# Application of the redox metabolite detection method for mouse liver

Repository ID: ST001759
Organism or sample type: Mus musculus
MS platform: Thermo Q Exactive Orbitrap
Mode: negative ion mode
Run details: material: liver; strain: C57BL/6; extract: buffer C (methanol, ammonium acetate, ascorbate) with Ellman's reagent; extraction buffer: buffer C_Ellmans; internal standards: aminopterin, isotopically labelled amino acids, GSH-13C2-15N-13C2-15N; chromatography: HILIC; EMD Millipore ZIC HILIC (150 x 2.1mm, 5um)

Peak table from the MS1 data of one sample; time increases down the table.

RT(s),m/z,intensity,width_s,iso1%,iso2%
461,274.000,4.8e4,3,-,-
461,584.977,3.5e4,3,-,-
461,211.134,3.1e4,26,-,-
463,380.046,3.9e4,8,-,-
463,273.947,3.2e4,5,-,-
464,376.050,4.0e4,12,-,-
464,189.003,1.7e5,20,-,-
464,295.885,1.3e5,9,10,67
464,185.007,5.7e4,17,-,-
464,111.045,3.2e4,18,-,-
466,260.993,3.5e5,3,13,-
466,229.987,3.0e5,3,-,-
466,562.995,2.6e5,6,24,-
466,364.991,2.5e5,3,-,-
466,416.947,2.4e5,3,19,-
466,350.976,1.6e5,3,-,-
466,531.943,1.5e5,2,-,-
466,275.013,1.4e5,3,-,-
466,362.994,1.3e5,2,-,-
466,321.985,1.2e5,3,-,-
466,96.977,1.1e5,38,-,-
466,398.957,7.1e4,4,-,-
466,303.975,6.7e4,2,-,-
466,277.944,6.7e4,6,-,-
466,273.976,6.4e4,2,-,-
466,584.977,4.4e4,6,-,-
466,277.996,4.2e4,3,-,-
466,456.940,4.0e4,3,-,-
466,111.020,3.8e4,44,-,-
466,163.017,3.7e4,11,-,-
466,125.900,3.5e4,14,-,-
466,178.815,3.2e4,12,-,-
467,661.122,3.1e4,3,-,-
467,170.028,4.4e4,68,-,-
467,137.967,4.4e4,50,-,-
467,222.981,4.0e4,11,-,-
467,369.099,3.3e4,15,-,-
467,247.994,3.3e4,14,-,-
470,353.036,1.7e5,15,-,-
470,349.039,1.7e5,18,15,-
470,330.131,6.7e4,12,-,-
470,213.982,5.6e4,98,-,-
472,355.052,3.5e5,20,12,-
472,160.992,1.0e5,24,-,-
472,357.032,7.2e4,17,-,-
472,201.052,5.2e4,18,-,-
472,288.145,4.5e4,14,-,-
472,362.987,4.2e4,5,-,-
472,226.977,3.9e4,14,-,-
472,246.962,3.4e4,8,-,-
472,133.014,3.3e4,29,-,-
472,125.097,3.2e4,11,-,-
473,224.980,8.6e4,14,-,-
473,363.038,1.1e5,9,22,-
473,168.018,9.7e4,20,-,-
473,145.051,6.2e4,102,-,-
473,277.943,4.3e4,7,-,-
473,163.018,4.2e4,15,-,-
473,273.976,3.5e4,3,-,-
473,173.082,3.5e4,15,-,-
474,562.995,1.9e5,3,23,-
474,364.991,1.8e5,4,10,-
474,260.993,1.6e5,3,9,-
474,229.987,1.6e5,3,-,-
474,350.976,1.2e5,4,-,-
474,416.947,1.1e5,4,21,-
474,276.987,6.8e4,4,-,-
474,321.985,5.7e4,3,-,-
474,584.977,4.3e4,4,-,-
474,275.979,3.8e4,4,-,-
474,586.994,3.7e4,4,-,-
474,303.975,3.5e4,4,-,-
475,138.986,2.6e5,6,-,-
475,334.047,1.8e5,9,-,-
475,220.984,1.2e5,12,-,-
475,531.943,8.0e4,4,-,-
475,305.081,6.5e4,12,-,-
475,193.008,5.5e4,7,-,-
475,220.147,5.2e4,20,-,-
475,428.933,4.9e4,3,-,-
475,117.056,4.0e4,14,-,-
475,134.895,4.0e4,18,-,-
475,163.113,3.4e4,15,-,-
475,362.042,3.2e4,6,-,-
476,426.938,2.6e5,5,-,-
476,248.700,7.9e4,12,30,-
476,275.013,7.7e4,5,-,-
476,96.970,2.9e5,14,-,-
476,359.049,1.9e5,17,12,-
476,306.052,1.6e5,12,-,-
476,362.995,9.3e4,4,-,-
476,344.036,9.2e4,15,31,-
476,337.059,7.8e4,12,-,-
476,199.805,7.6e4,23,-,-
476,104.007,6.7e4,21,-,-
476,266.998,5.7e4,19,-,-
476,222.981,5.3e4,9,-,-
476,351.074,3.9e4,12,-,-
476,199.098,3.5e4,41,-,-
476,228.009,3.0e4,9,-,-
477,315.023,8.0e4,10,-,-
478,808.123,4.2e5,14,28,11
478,255.032,1.5e5,15,29,-
478,197.808,1.5e5,23,-,-
478,321.044,1.1e5,15,18,-
478,333.069,7.2e4,9,-,-
478,830.105,6.2e4,7,-,-
478,234.697,5.7e4,11,-,-
478,325.040,5.0e4,7,-,-
478,146.082,4.8e4,15,-,-
478,163.032,4.8e4,6,-,-
478,381.543,4.8e4,8,-,-
478,373.063,3.1e4,18,-,-
479,303.058,8.2e4,14,-,-
479,208.986,2.3e5,32,-,-
479,195.811,1.3e5,23,-,-
479,134.865,1.2e5,32,-,-
479,222.098,9.3e4,15,-,-
479,308.051,7.6e4,11,-,-
479,136.863,6.2e4,24,-,-
479,196.075,4.5e4,15,-,-
479,385.111,4.3e4,14,-,-
479,94.925,4.3e4,14,-,-
479,393.536,3.4e4,6,-,-
481,138.986,4.2e5,6,-,-
481,260.993,3.4e5,3,-,-
481,426.938,3.1e5,3,20,12
481,229.987,3.0e5,3,-,-
481,364.991,2.4e5,3,22,-
481,416.948,2.0e5,3,18,-
481,276.987,1.8e5,3,-,-
481,155.000,1.8e5,6,-,-
481,350.976,1.5e5,3,-,-
481,321.985,1.5e5,3,-,-
481,98.967,1.4e5,20,-,-
481,562.995,1.3e5,3,-,-
481,275.013,5.0e4,3,-,-
481,303.975,5.0e4,3,-,-
481,277.996,4.2e4,4,-,-
481,107.991,4.1e4,6,-,-
481,584.977,4.0e4,6,-,-
481,93.019,3.4e4,14,-,-
481,277.944,3.3e4,6,-,-
481,396.933,3.3e4,9,-,-
482,309.046,1.6e5,16,-,-
482,309.064,1.3e5,11,-,-
482,75.009,1.3e5,23,-,-
482,317.995,1.1e5,15,-,-
482,210.983,9.1e4,27,-,-
482,173.093,7.1e4,15,-,-
482,92.928,5.8e4,14,-,-
482,185.969,5.3e4,18,-,-
482,229.997,5.3e4,24,-,-
482,229.959,3.7e4,18,-,-
482,160.842,3.3e4,14,-,-
482,308.067,3.2e4,11,-,-
483,327.057,2.5e5,20,15,-
483,313.024,3.1e4,10,-,-
484,142.999,2.4e5,41,-,-
484,245.114,1.6e5,14,12,-
484,293.049,9.4e4,9,4,-
484,169.123,4.0e4,81,-,-
484,830.103,3.5e4,6,-,-
485,278.057,2.5e5,12,11,-
485,281.051,1.6e5,12,11,-
485,320.998,1.6e5,14,9,-
485,192.989,1.4e5,15,-,-
485,239.004,9.6e4,17,-,-
485,102.056,9.2e4,48,-,-
485,323.079,8.4e4,13,13,-
485,135.024,6.9e4,14,-,-
485,180.991,6.8e4,17,-,-
485,315.057,4.5e4,12,-,-
485,194.986,4.1e4,17,-,-
485,216.993,3.9e4,14,-,-
486,338.973,1.2e5,15,12,-
486,318.987,9.7e4,16,-,-
486,246.047,6.9e4,12,-,-
487,546.958,2.3e5,18,26,15
487,132.868,2.0e5,29,-,-
487,106.996,1.2e5,26,-,-
487,226.013,1.0e5,26,-,-
487,214.996,7.5e4,17,-,-
487,135.035,5.9e4,15,-,-
487,157.012,5.8e4,20,-,-
487,182.010,4.7e4,44,-,-
487,122.033,3.6e4,27,-,-
487,323.043,3.4e4,8,-,-
488,115.004,2.7e5,24,5,-
488,123.902,1.1e5,54,-,-
488,145.020,5.5e4,12,-,-
488,267.025,4.0e4,13,-,-
488,167.988,3.3e4,15,-,-
488,289.037,3.2e4,12,-,-
488,255.366,3.0e4,5,-,-
489,273.959,4.1e4,14,-,-
490,99.009,3.0e5,41,-,-
490,181.985,4.7e4,18,-,-
491,157.037,1.4e5,21,-,-
491,286.038,3.5e4,15,-,-
493,790.942,1.8e5,5,-,-
493,437.026,1.3e5,11,-,-
493,260.993,1.0e5,3,-,-
493,416.948,9.9e4,3,24,-
493,144.006,9.8e4,24,-,-
493,96.977,9.5e4,21,-,-
493,229.987,7.0e4,3,-,-
493,350.976,5.8e4,3,-,-
493,276.988,5.7e4,4,-,-
493,309.916,4.5e4,17,-,-
493,574.086,4.4e4,12,-,-
493,250.980,4.2e4,9,-,-
493,275.013,3.4e4,6,-,-
494,145.009,3.2e4,9,-,-
496,285.536,2.3e5,12,-,-
496,295.885,2.2e5,16,12,70
496,134.047,1.5e5,26,-,-
496,594.063,7.5e4,12,22,-
496,291.036,7.2e4,11,-,-
496,125.900,5.0e4,20,-,-
496,299.880,3.9e4,12,-,-
496,93.001,3.7e4,33,-,-
496,93.019,3.5e4,11,-,-
496,131.071,3.4e4,24,-,-
497,90.971,1.7e5,141,-,-
497,425.569,9.1e4,11,37,-
497,396.971,8.3e4,5,-,-
497,319.031,6.5e4,10,-,-
497,852.151,5.2e4,15,-,-
497,152.981,3.7e4,21,-,-
497,664.120,3.2e4,12,34,-
497,225.186,3.1e4,21,-,-
498,337.042,9.6e4,18,-,-
499,191.039,3.7e4,15,-,-
499,154.947,3.7e4,33,-,-
499,113.061,3.5e4,36,-,-
499,173.082,3.4e4,12,-,-
499,222.915,3.4e4,12,-,-
500,188.939,6.1e4,20,-,-
500,140.978,4.1e4,17,-,-
502,156.943,7.0e4,21,-,-
502,228.932,6.1e4,15,-,-
502,122.968,5.6e4,20,-,-
502,154.015,4.5e4,21,-,-
502,194.082,4.3e4,158,-,-
502,94.993,3.2e4,29,-,-
502,382.063,3.2e4,10,-,-
502,203.054,3.1e4,11,-,-
503,426.937,3.6e5,3,17,-
503,260.993,2.8e5,3,13,-
503,364.991,2.3e5,3,-,-
503,350.976,1.3e5,3,-,-
503,276.988,1.3e5,3,-,-
503,229.987,1.2e5,3,-,-
503,321.985,9.8e4,3,-,-
503,362.993,8.1e4,3,-,-
503,275.013,7.2e4,3,-,-
503,303.975,4.8e4,3,-,-
503,335.043,4.7e4,3,-,-
503,398.956,4.2e4,3,-,-
503,790.942,4.4e5,6,-,-
503,181.072,3.4e5,18,-,-
503,138.986,1.6e5,6,-,-
503,178.992,9.0e4,6,-,-
503,415.009,4.3e4,7,-,-
503,159.543,4.0e4,9,-,-
503,116.080,3.7e4,65,-,-
503,100.040,3.6e4,44,-,-
503,112.040,3.5e4,15,-,-
503,155.072,3.3e4,33,-,-
503,206.950,3.2e4,15,-,-
503,105.936,3.0e4,18,-,-
503,372.957,3.0e4,3,-,-
505,113.024,2.9e5,6,-,-
505,320.092,2.3e5,14,-,-
505,254.015,2.1e5,20,-,-
505,458.903,1.0e5,20,-,-
506,342.075,3.6e4,9,-,-
506,165.019,3.1e5,169,9,-
506,99.009,2.5e5,5,-,-
506,376.137,1.3e5,14,20,-
506,169.014,5.6e4,18,-,-
506,194.991,4.2e4,23,-,-
506,365.037,4.1e4,9,-,-
506,114.020,3.1e4,32,-,-
507,347.026,1.3e5,17,-,-
508,121.029,3.4e5,12,-,-
508,111.009,3.0e5,5,-,-
508,174.041,1.5e5,20,-,-
508,236.005,6.1e4,14,-,-
508,460.900,3.9e4,27,-,-
508,369.121,3.7e4,11,-,-
508,239.115,3.6e4,6,-,-
508,133.014,3.5e4,32,-,-
508,321.096,3.2e4,12,-,-
509,426.937,1.7e5,3,-,-
509,397.964,1.5e5,3,-,-
509,260.993,8.3e4,3,-,-
509,217.029,1.3e5,24,-,-
509,112.986,1.2e5,114,-,-
509,83.014,9.3e4,29,-,-
509,242.052,6.5e4,7,-,-
509,293.051,3.9e4,15,-,-
509,159.066,3.6e4,29,-,-
509,96.009,3.4e4,12,-,-
509,181.992,3.4e4,36,-,-
509,151.004,3.1e4,14,-,-
510,397.116,3.8e4,8,-,-
511,353.072,1.3e5,19,22,-
511,96.977,9.2e4,6,-,-
511,135.045,5.9e4,22,-,-
511,130.015,5.6e4,30,-,-
511,307.085,4.1e4,7,-,-
511,378.085,3.5e4,6,-,-
511,212.002,3.3e4,20,-,-
511,146.961,3.0e4,9,-,-
512,255.992,4.1e4,13,-,-
512,213.002,3.2e4,9,-,-
512,223.077,3.2e4,5,-,-
514,323.079,1.2e5,15,10,-
514,149.097,3.7e4,33,-,-
514,173.082,3.3e4,9,-,-
515,152.989,4.7e5,6,-,-
515,138.986,4.6e5,6,-,-
515,364.992,4.3e5,3,-,-
515,260.993,4.1e5,3,-,-
515,416.948,3.5e5,3,12,7
515,276.987,2.7e5,3,-,-
515,229.987,2.6e5,4,-,-
515,350.976,2.3e5,3,-,-
515,321.985,1.8e5,5,-,-
515,83.014,1.3e5,6,-,-
515,275.013,1.3e5,3,-,-
515,277.944,1.2e5,3,-,-
515,367.070,1.2e5,3,-,-
515,362.994,1.1e5,3,-,-
515,110.991,1.1e5,6,-,-
515,339.074,1.1e5,12,-,-
515,422.996,8.3e4,3,-,-
515,351.074,7.9e4,5,-,-
515,343.967,7.2e4,3,-,-
515,114.056,3.9e4,12,-,-
515,309.102,3.3e4,10,-,-
517,287.011,2.2e5,3,-,-
517,168.012,1.5e5,18,-,-
517,153.017,9.4e4,25,-,-
517,405.089,9.2e4,12,-,-
517,239.060,9.0e4,32,-,-
517,282.033,5.7e4,24,-,-
517,195.021,4.2e4,15,-,-
517,358.025,3.1e4,12,-,-
518,413.092,1.7e5,7,-,-
518,308.099,2.2e5,12,-,-
518,75.009,2.0e5,4,-,-
518,283.030,1.8e5,22,-,-
518,348.025,9.5e4,13,9,-
518,103.999,6.1e4,38,-,-
518,463.094,5.9e4,19,-,-
518,99.045,5.0e4,20,-,-
518,164.955,3.9e4,7,-,-
518,111.020,3.0e4,7,-,-
520,87.009,4.8e5,20,-,-
520,366.110,4.5e5,21,-,-
520,99.009,3.4e5,16,-,-
520,368.109,2.5e5,20,-,-
520,391.110,2.4e5,7,19,-
520,196.979,1.1e5,9,-,-
520,118.041,8.3e4,176,-,-
520,286.920,7.8e4,23,-,-
520,307.989,6.9e4,4,-,-
520,287.512,6.6e4,6,-,-
520,171.066,5.0e4,160,-,-
520,182.010,4.7e4,14,-,-
520,127.999,4.0e4,21,-,-
520,309.174,4.0e4,22,-,-
520,519.121,4.0e4,4,-,-
520,310.078,3.3e4,4,-,-
520,393.084,3.2e4,10,-,-
520,289.054,3.2e4,3,-,-
520,414.095,3.2e4,9,-,-
520,237.007,3.1e4,7,-,-
521,394.068,9.0e4,16,-,-
521,563.165,7.7e4,12,-,-
521,439.149,5.1e5,12,23,-
521,387.078,4.6e5,15,20,7
521,166.044,2.1e5,13,-,-
521,373.083,1.7e5,19,-,-
521,219.071,1.7e5,15,-,-
521,368.089,1.4e5,9,-,-
521,298.115,1.4e5,12,-,-
521,141.017,1.1e5,25,-,-
521,298.029,7.8e4,7,-,-
521,417.071,6.1e4,9,-,-
521,397.018,5.1e4,12,-,-
521,375.115,4.5e4,6,-,-
521,401.112,4.4e4,4,-,-
521,361.007,4.4e4,7,-,-
521,453.092,4.2e4,7,-,-
521,377.002,3.8e4,12,-,-
521,322.083,3.3e4,4,-,-
